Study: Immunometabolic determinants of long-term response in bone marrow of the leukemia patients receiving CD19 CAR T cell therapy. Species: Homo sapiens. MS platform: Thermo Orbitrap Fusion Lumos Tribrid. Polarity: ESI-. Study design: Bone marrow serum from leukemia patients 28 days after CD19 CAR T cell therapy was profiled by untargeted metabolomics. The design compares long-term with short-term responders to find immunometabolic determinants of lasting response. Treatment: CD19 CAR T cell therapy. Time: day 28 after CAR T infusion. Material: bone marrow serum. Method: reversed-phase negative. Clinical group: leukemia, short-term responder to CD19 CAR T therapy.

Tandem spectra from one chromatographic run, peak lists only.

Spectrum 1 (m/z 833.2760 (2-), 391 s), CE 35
strong (>30%): 833.273
medium (5-30%): 178.289 178.300 784.284 784.786 785.289 824.268 824.768 825.268
weak (<5%): 775.782

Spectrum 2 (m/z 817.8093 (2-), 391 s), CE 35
strong (>30%): 178.292 769.321 769.822
medium (5-30%): 178.303 184.072 576.250 760.315 770.322 809.303 1006.441

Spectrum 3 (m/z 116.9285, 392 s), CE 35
strong (>30%): 99.925 116.928
medium (5-30%): 73.029
weak (<5%): 71.050

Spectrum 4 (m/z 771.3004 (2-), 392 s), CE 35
strong (>30%): 722.310 722.811 771.297
medium (5-30%): 184.072 241.093 713.304 713.802 762.293 762.793 983.455

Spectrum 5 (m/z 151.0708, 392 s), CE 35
strong (>30%): 86.051 88.066 106.077
medium (5-30%): 44.998 151.070
weak (<5%): 126.934

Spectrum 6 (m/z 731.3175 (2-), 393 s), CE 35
strong (>30%): 731.315
medium (5-30%): 149.609 149.619 149.628 184.072 241.093 705.296 713.800 722.310 722.811

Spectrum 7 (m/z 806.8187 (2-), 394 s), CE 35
strong (>30%): 757.828 758.329 806.817
medium (5-30%): 178.296 184.072 695.788 748.823 749.324 797.812 798.313

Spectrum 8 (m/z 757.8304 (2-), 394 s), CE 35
strong (>30%): 757.828
medium (5-30%): 184.072 241.094 554.268 748.823 749.325
weak (<5%): 298.115 484.179 514.189 983.456

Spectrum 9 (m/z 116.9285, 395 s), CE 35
strong (>30%): 99.925 116.928
medium (5-30%): 73.029
weak (<5%): 71.050

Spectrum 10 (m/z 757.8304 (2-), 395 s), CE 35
strong (>30%): 184.072 749.323 749.827 759.332
medium (5-30%): 149.615 149.625 241.093 721.320 721.822 743.818

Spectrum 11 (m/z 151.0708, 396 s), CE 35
strong (>30%): 86.051 88.066 106.077
medium (5-30%): 151.070
weak (<5%): 44.998

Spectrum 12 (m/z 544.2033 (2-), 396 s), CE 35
strong (>30%): 265.129 283.140 535.196 544.201
medium (5-30%): 128.035 167.045 184.072 332.124 397.182 535.695

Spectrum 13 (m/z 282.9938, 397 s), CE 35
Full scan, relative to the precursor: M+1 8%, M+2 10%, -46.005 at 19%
strong (>30%): 98.956 114.951 142.946
medium (5-30%): 96.940 129.055 154.946 165.003 183.013 208.992 211.008

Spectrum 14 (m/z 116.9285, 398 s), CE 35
strong (>30%): 99.925 116.928
medium (5-30%): 73.029
weak (<5%): 71.050

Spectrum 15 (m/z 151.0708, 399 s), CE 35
strong (>30%): 86.051 88.066 106.077
medium (5-30%): 44.998 151.070
weak (<5%): 41.998 107.049

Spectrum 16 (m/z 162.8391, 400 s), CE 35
strong (>30%): 92.995 118.992
medium (5-30%): 44.998 66.999 70.944 78.998 118.918 131.927 142.992 162.838

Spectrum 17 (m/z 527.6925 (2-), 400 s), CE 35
strong (>30%): 149.607 149.617 149.627 518.685 519.185 527.690
medium (5-30%): 96.008 130.061 149.636 178.296

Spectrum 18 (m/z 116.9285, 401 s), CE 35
strong (>30%): 99.925 116.928
medium (5-30%): 73.029
weak (<5%): 71.050

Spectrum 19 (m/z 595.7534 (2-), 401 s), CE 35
strong (>30%): 595.751
medium (5-30%): 166.062 184.072 398.167 586.746
weak (<5%): 128.035 298.115 346.136 587.248 827.354

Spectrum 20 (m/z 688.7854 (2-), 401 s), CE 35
strong (>30%): 679.778 680.280 688.783
medium (5-30%): 178.294 184.072 398.166 626.741 670.773 671.275 827.357

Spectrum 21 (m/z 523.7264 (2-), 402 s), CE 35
strong (>30%): 166.061 184.072 523.724
medium (5-30%): 116.071 202.082 398.166 413.174 514.719 515.220 827.356

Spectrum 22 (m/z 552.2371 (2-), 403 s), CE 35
strong (>30%): 552.235
medium (5-30%): 113.035 127.050 167.045 184.072 241.093 398.167 543.230
weak (<5%): 166.061 827.355

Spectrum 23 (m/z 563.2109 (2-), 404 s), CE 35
strong (>30%): 554.204 563.209
medium (5-30%): 96.008 128.034 130.061 425.156 539.199 545.199 554.704 607.251

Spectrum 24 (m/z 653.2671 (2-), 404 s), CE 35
strong (>30%): 644.259 653.264
medium (5-30%): 184.072 398.167 626.741 635.254 635.748 644.760 827.354
weak (<5%): 166.062

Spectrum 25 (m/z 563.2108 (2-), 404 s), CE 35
strong (>30%): 554.705 555.206
medium (5-30%): 88.040 96.008 130.061 149.610 149.620 149.630 539.699 545.699

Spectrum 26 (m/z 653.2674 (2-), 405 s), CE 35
strong (>30%): 184.072 644.762 645.263
medium (5-30%): 398.167 399.171 627.244 635.756 636.252 654.769 828.360

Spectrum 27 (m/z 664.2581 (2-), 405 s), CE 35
strong (>30%): 655.250 664.255
medium (5-30%): 184.072 420.149 646.740 655.751 849.336
weak (<5%): 363.128 398.167 646.245

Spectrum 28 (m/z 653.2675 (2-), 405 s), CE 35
strong (>30%): 184.072 645.262 654.768
medium (5-30%): 178.294 398.167 627.743 636.256 636.751 645.761 655.271

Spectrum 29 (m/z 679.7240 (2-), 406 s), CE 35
strong (>30%): 670.715 671.217 679.721
medium (5-30%): 149.605 149.615 149.625 149.634 184.072 452.087 671.718

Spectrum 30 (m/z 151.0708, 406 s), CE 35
strong (>30%): 86.051 88.066 106.077
medium (5-30%): 107.050 151.070
weak (<5%): 41.059 44.998
